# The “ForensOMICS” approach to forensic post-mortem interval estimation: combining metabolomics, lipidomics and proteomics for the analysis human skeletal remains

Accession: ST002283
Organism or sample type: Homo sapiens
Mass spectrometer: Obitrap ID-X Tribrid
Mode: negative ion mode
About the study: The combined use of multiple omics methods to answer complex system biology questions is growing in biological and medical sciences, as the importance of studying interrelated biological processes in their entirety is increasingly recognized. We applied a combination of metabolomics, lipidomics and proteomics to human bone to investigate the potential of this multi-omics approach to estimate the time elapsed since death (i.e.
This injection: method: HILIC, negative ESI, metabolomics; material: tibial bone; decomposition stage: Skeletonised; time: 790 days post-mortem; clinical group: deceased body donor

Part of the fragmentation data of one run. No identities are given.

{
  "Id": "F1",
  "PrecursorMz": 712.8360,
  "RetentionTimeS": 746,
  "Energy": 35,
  "productMz": [304.9145, 174.9560, 440.8907, 282.3054, 350.3234, 122.9608],
  "rel": [100.0, 62.3, 17.4, 11.8, 11.7, 11.1]
}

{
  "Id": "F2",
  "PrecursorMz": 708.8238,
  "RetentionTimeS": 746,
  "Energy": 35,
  "productMz": [174.9565, 164.9278, 368.8888, 232.9146, 303.2942, 464.9037, 306.9374, 242.9421, 314.6626, 206.2353, 94.0557],
  "rel": [100.0, 97.1, 70.2, 49.7, 42.7, 41.8, 39.8, 39.1, 37.4, 36.4, 36.0]
}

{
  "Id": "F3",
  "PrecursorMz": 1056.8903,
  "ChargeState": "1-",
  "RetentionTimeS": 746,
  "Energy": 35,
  "productMz": [1056.8905, 214.1633, 320.1782, 179.9368, 254.0219],
  "rel": [100.0, 3.5, 2.7, 2.3, 2.3]
}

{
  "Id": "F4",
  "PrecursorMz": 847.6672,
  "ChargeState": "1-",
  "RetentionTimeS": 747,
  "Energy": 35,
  "productMz": [801.6618, 669.5659, 627.5189, 380.3687, 731.6738, 840.7308, 416.9236, 167.1361, 124.0901, 93.0404, 103.8915, 90.1201],
  "rel": [100.0, 78.2, 60.4, 24.9, 23.4, 22.1, 20.0, 17.9, 16.9, 13.4, 11.6, 10.5]
}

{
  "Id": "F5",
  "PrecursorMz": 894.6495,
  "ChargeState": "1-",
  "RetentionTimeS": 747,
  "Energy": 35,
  "productMz": [782.9246, 622.9280, 327.9922, 392.3771, 273.7304, 244.1771],
  "rel": [100.0, 99.3, 88.3, 87.2, 84.4, 82.1]
}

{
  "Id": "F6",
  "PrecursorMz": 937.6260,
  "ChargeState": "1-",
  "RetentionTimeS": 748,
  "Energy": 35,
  "productMz": [892.6220, 760.5255, 611.6680, 523.7598, 733.7576, 186.0386, 221.0872, 132.0419, 98.8778, 99.8847],
  "rel": [100.0, 14.7, 9.7, 9.6, 8.8, 8.4, 7.5, 5.5, 4.2, 4.1]
}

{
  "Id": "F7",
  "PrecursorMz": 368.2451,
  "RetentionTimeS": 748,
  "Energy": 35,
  "productMz": [324.0911, 296.0974, 224.0755, 94.0570, 130.0289, 66.9498, 337.8153, 255.1037, 201.1233, 85.0330],
  "rel": [100.0, 50.1, 32.3, 29.9, 28.1, 28.0, 27.9, 24.7, 23.8, 22.5]
}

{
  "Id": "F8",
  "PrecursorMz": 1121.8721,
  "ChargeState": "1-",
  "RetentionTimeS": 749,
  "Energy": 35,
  "productMz": [1053.8810, 1075.8629, 943.7834, 530.3028, 382.8339, 535.6497, 996.8102, 577.6696, 552.5063, 276.7083, 373.4595, 152.1960, 109.8704, 106.9699],
  "rel": [100.0, 24.6, 20.3, 8.8, 8.5, 8.2, 7.9, 7.6, 7.3, 7.3, 6.7, 6.0, 5.8, 4.9]
}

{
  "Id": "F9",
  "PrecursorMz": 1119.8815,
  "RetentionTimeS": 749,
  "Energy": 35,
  "productMz": [941.7795, 732.9246, 479.7934, 1114.4952, 407.5019, 178.1033, 193.2267, 131.9987, 132.1259, 136.8914, 135.8781],
  "rel": [100.0, 10.9, 10.8, 10.6, 10.0, 8.9, 8.8, 8.2, 7.3, 7.1, 6.2]
}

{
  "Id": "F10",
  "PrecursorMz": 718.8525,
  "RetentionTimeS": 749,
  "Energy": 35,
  "productMz": [174.9564, 242.9439, 378.9193, 310.9312, 86.0534, 672.3630, 142.1349, 657.6272, 605.4943, 107.0123, 304.9130, 436.0020, 425.0393, 129.9228],
  "rel": [100.0, 60.3, 37.8, 33.3, 21.1, 19.7, 19.4, 19.1, 17.6, 17.1, 15.9, 15.8, 15.3, 14.8]
}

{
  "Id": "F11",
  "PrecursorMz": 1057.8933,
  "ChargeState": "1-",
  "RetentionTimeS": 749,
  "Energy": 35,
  "productMz": [1057.8932, 497.7607, 956.8594, 481.1483, 326.3373, 463.5137, 125.1378, 263.0569, 170.0786, 143.0320, 114.0142],
  "rel": [100.0, 7.5, 7.2, 7.1, 6.5, 6.0, 5.9, 5.5, 5.1, 4.6, 3.9]
}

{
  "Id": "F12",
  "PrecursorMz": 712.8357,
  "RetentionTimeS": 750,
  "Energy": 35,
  "productMz": [304.9145, 174.9564, 372.9018, 440.8883, 173.0699, 707.2629, 416.6919, 520.3125, 120.0428, 92.8595, 137.0706, 135.8210, 134.0047],
  "rel": [100.0, 51.5, 23.5, 19.3, 15.1, 14.7, 14.1, 13.8, 13.0, 12.0, 12.0, 11.7, 11.0]
}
